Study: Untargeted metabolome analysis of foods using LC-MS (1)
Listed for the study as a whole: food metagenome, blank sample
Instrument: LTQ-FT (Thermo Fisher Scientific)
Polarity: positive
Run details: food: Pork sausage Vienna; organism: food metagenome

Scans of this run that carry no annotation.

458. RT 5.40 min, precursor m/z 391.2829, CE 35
# ++++ (above 50% of base peak)
279.987
# +++ (15-50%)
214.159 150.116 148.864
# ++ (4-15%)
375.011 358.812 351.430 348.026 346.158 336.884 311.221 278.753 260.820 260.127

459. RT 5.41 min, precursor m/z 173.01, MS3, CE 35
# ++++ (above 50% of base peak)
116.981
# +++ (15-50%)
114.820
# ++ (4-15%)
58.890

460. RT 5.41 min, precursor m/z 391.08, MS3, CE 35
# ++++ (above 50% of base peak)
278.916 166.946 149.095 114.522
# +++ (15-50%)
260.628
# ++ (4-15%)
127.750

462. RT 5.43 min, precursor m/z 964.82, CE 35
# ++++ (above 50% of base peak)
605.955
# +++ (15-50%)
689.076

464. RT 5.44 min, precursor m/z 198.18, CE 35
# ++++ (above 50% of base peak)
180.034 156.963 121.027 82.951
# +++ (15-50%)
151.909 135.065 127.980 114.027 107.047 96.925 94.980
# ++ (4-15%)
174.855 128.903 124.020 111.031 100.048 93.045 84.997

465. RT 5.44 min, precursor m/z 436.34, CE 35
# ++++ (above 50% of base peak)
391.200
# ++ (4-15%)
417.746 243.818

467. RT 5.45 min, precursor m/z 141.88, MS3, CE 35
# ++++ (above 50% of base peak)
97.865
# ++ (4-15%)
113.884

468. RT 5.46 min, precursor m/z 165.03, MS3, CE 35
# ++++ (above 50% of base peak)
146.974
# ++ (4-15%)
129.033

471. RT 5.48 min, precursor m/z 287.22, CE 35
# ++++ (above 50% of base peak)
202.118
# +++ (15-50%)
269.088 245.798 200.897
# ++ (4-15%)
259.182 247.040 225.865 224.910 223.196 203.237 198.965 189.043 174.815

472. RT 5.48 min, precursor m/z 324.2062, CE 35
# ++++ (above 50% of base peak)
269.124
# +++ (15-50%)
268.224
# ++ (4-15%)
307.072

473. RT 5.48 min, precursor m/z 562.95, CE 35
# ++++ (above 50% of base peak)
545.250
# +++ (15-50%)
560.698 516.968 506.959 340.151

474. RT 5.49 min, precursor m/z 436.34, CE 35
# ++++ (above 50% of base peak)
391.094
# ++ (4-15%)
419.220 400.777 394.966 238.845

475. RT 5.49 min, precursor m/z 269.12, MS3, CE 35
# ++++ (above 50% of base peak)
213.228 212.581
# ++ (4-15%)
225.064

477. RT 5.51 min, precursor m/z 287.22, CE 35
# ++++ (above 50% of base peak)
201.965 201.035
# +++ (15-50%)
269.259 246.001 231.193 198.796 175.093
# ++ (4-15%)
270.240 266.809 264.026 263.232 251.022 241.104 227.093 203.048 191.211 186.847 149.106

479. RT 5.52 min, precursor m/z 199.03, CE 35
# ++++ (above 50% of base peak)
180.996 157.922
# +++ (15-50%)
163.108 154.938 110.921 106.929 86.054 82.995 68.931
# ++ (4-15%)
152.999 135.157 122.081 120.893 114.054 100.054 96.038 92.884 80.990

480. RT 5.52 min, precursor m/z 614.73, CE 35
# ++++ (above 50% of base peak)
451.338
# +++ (15-50%)
527.797 488.616

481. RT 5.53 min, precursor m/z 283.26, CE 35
# ++++ (above 50% of base peak)
265.152 241.893
# +++ (15-50%)
236.999
# ++ (4-15%)
247.239 150.906 122.997

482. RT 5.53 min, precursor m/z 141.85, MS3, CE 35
# ++++ (above 50% of base peak)
97.841
# ++ (4-15%)
114.008

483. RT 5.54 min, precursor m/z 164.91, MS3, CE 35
# ++++ (above 50% of base peak)
146.788
# ++ (4-15%)
129.044 123.220 95.160

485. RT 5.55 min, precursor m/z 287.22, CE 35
# ++++ (above 50% of base peak)
269.192 202.031
# +++ (15-50%)
245.809 201.200 198.982
# ++ (4-15%)
244.844 243.118 242.197 241.182 227.065 225.093 175.118 134.954

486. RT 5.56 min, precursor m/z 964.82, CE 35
# ++++ (above 50% of base peak)
947.497 946.746 944.957 921.553 664.632

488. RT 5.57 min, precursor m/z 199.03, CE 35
# ++++ (above 50% of base peak)
181.098 157.965 111.031 82.936
# +++ (15-50%)
155.015 152.996 143.171 127.955 123.166 122.000 121.032 115.093 108.119 97.018 92.909 83.953 70.977 68.974

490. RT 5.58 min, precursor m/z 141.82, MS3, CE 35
# ++++ (above 50% of base peak)
97.913
# ++ (4-15%)
113.871

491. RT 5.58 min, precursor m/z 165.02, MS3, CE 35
# ++++ (above 50% of base peak)
146.972
# +++ (15-50%)
128.952
# ++ (4-15%)
137.033 111.108 103.014 95.020 68.969 57.272

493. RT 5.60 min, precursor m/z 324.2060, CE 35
# ++++ (above 50% of base peak)
268.108

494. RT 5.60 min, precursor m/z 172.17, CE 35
# ++++ (above 50% of base peak)
130.985
# +++ (15-50%)
154.000
# ++ (4-15%)
126.056

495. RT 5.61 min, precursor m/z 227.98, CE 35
# ++++ (above 50% of base peak)
186.921
# ++ (4-15%)
209.974

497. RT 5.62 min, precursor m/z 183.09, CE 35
# ++++ (above 50% of base peak)
164.935 146.837 141.904
# ++ (4-15%)
128.861

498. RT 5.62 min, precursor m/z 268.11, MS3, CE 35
# ++++ (above 50% of base peak)
212.154
# ++ (4-15%)
252.178

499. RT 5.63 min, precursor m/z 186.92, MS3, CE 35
# ++++ (above 50% of base peak)
145.895
# +++ (15-50%)
142.877 124.830 114.937
# ++ (4-15%)
163.695 96.899

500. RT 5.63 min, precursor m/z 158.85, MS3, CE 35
# ++++ (above 50% of base peak)
96.882
# +++ (15-50%)
114.856
# ++ (4-15%)
116.779

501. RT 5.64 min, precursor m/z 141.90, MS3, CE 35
# ++++ (above 50% of base peak)
97.880
# ++ (4-15%)
113.957

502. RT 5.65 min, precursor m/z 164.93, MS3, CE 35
# ++++ (above 50% of base peak)
147.019
# +++ (15-50%)
136.953 128.765
# ++ (4-15%)
110.042 98.976

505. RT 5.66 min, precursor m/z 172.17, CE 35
# ++++ (above 50% of base peak)
130.930
# +++ (15-50%)
154.075
# ++ (4-15%)
155.082 129.931 126.015 112.851

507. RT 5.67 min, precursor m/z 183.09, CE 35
# ++++ (above 50% of base peak)
164.994
# +++ (15-50%)
146.948
# ++ (4-15%)
128.954

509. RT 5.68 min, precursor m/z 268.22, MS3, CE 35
# ++++ (above 50% of base peak)
212.064
# ++ (4-15%)
252.218

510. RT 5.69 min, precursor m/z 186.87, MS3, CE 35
# ++++ (above 50% of base peak)
145.920
# +++ (15-50%)
142.804 124.934 114.849
# ++ (4-15%)
163.919 141.839 96.833

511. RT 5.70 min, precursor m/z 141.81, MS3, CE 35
# ++++ (above 50% of base peak)
97.802
# ++ (4-15%)
113.876

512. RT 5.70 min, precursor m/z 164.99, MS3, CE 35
# ++++ (above 50% of base peak)
146.989
# +++ (15-50%)
129.202 128.380 110.910
# ++ (4-15%)
137.298

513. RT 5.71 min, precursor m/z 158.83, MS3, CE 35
# ++++ (above 50% of base peak)
96.830
# +++ (15-50%)
114.865
# ++ (4-15%)
129.025

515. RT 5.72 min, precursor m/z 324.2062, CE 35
# ++++ (above 50% of base peak)
268.134

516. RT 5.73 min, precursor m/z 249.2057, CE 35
# ++++ (above 50% of base peak)
172.916
# +++ (15-50%)
230.890
# ++ (4-15%)
202.950 174.965 116.838

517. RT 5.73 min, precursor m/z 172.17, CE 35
# ++++ (above 50% of base peak)
130.902
# ++ (4-15%)
112.919

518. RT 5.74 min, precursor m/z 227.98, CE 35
# ++++ (above 50% of base peak)
186.923
# ++ (4-15%)
209.990

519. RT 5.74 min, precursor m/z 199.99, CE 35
# ++++ (above 50% of base peak)
158.948
# ++ (4-15%)
157.850

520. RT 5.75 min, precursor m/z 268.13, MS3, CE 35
# ++++ (above 50% of base peak)
212.102
# ++ (4-15%)
252.217

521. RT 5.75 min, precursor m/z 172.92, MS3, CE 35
# ++++ (above 50% of base peak)
116.805 114.724 59.042

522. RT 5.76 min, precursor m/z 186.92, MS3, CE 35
# ++++ (above 50% of base peak)
145.799 142.894
# +++ (15-50%)
163.877 124.898 114.963 96.852

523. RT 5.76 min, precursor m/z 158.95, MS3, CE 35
# ++++ (above 50% of base peak)
96.846
# +++ (15-50%)
114.819

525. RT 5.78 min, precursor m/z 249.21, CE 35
# ++++ (above 50% of base peak)
172.939
# +++ (15-50%)
175.047 114.840
# ++ (4-15%)
231.045

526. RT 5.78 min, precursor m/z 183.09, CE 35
# ++++ (above 50% of base peak)
164.967 141.845
# +++ (15-50%)
146.966
# ++ (4-15%)
128.973

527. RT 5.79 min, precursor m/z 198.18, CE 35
# ++++ (above 50% of base peak)
179.951 107.086 96.920
# +++ (15-50%)
181.135 169.959 168.011 151.934 138.092 125.073 121.038 110.975 108.941 99.951 80.886 68.924
# ++ (4-15%)
176.012 127.112 84.878

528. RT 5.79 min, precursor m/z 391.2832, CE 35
# ++++ (above 50% of base peak)
149.032
# +++ (15-50%)
374.916 279.766 166.886 149.893
# ++ (4-15%)
355.157 351.104 348.693 278.943 167.935

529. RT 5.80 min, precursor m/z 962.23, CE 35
# ++++ (above 50% of base peak)
900.917 576.672

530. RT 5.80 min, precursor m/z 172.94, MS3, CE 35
# ++++ (above 50% of base peak)
117.229 114.701

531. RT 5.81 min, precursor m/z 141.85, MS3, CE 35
# ++++ (above 50% of base peak)
97.881
# ++ (4-15%)
113.868

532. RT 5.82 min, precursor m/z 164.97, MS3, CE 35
# ++++ (above 50% of base peak)
146.906
# +++ (15-50%)
128.962
# ++ (4-15%)
110.968 90.830

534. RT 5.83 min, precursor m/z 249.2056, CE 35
# ++++ (above 50% of base peak)
172.919
# ++ (4-15%)
231.015 193.060 116.928

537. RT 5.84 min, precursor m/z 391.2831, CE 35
# ++++ (above 50% of base peak)
280.068
# +++ (15-50%)
350.909 149.997
# ++ (4-15%)
374.161 346.799 278.782 168.035

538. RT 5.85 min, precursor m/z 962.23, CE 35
# ++++ (above 50% of base peak)
944.588 859.406 804.254
